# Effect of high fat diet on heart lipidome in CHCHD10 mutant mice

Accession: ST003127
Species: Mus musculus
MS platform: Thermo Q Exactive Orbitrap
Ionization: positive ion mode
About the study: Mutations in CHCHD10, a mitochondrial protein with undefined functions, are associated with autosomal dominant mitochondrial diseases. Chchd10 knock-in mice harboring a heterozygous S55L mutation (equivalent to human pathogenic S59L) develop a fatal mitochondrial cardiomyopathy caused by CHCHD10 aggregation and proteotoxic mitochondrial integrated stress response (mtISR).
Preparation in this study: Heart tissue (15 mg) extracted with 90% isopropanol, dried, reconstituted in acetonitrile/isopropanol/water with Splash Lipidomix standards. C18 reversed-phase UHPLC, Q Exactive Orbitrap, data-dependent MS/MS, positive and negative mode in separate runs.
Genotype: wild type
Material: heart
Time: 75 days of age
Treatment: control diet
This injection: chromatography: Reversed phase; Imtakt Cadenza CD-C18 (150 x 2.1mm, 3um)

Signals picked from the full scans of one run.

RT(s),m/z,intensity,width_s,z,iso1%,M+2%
5,287.8890,1.4e6,9,-,-,-
5,318.7924,1.1e6,9,-,-,-
5,331.8789,8.1e5,9,-,-,-
5,420.8968,6.3e5,9,-,-,-
5,305.8996,4.8e5,9,-,-,-
5,328.9155,4.5e5,9,-,-,-
5,359.8189,2.7e5,9,-,-,-
7,369.3508,3.1e5,5,1,30,-
108,630.0704,3.2e5,5,-,-,-
109,610.0917,9.3e5,6,1,25,-
109,608.0880,4.9e5,7,1,23,-
110,786.1629,1.3e6,7,1,38,8
110,936.1540,9.2e5,5,-,-,-
110,487.1155,7.4e5,6,1,26,-
110,680.3715,6.7e5,4,-,-,-
111,697.0973,3.0e6,4,-,-,-
111,399.1437,2.9e6,5,-,-,-
111,343.2334,1.9e6,6,1,16,-
111,489.1137,1.9e6,7,1,15,-
111,308.0904,1.8e6,14,-,-,-
111,695.1319,1.5e6,5,-,-,-
111,301.1517,1.3e6,5,-,-,-
111,338.0298,1.0e6,6,1,7,-
111,397.1233,9.0e5,5,-,-,-
111,276.1912,8.6e5,6,1,16,-
111,369.2490,6.6e5,7,1,19,-
111,305.0466,6.4e5,6,-,-,-
111,718.0966,6.2e5,5,-,-,-
111,719.0790,4.8e5,6,-,-,-
111,584.2046,4.3e5,5,-,-,-
111,538.1279,2.9e5,7,-,-,-
111,734.0654,2.9e5,5,-,-,-
111,807.4343,2.7e5,5,-,-,-
112,282.1191,7.0e5,4,-,-,-
112,369.2126,6.1e5,6,-,-,-
112,261.1441,5.9e5,5,-,-,-
112,364.0643,5.0e5,8,-,-,-
112,385.1280,4.7e5,5,-,-,-
113,262.1281,2.7e6,16,-,-,-
113,284.1366,1.3e6,4,-,-,-
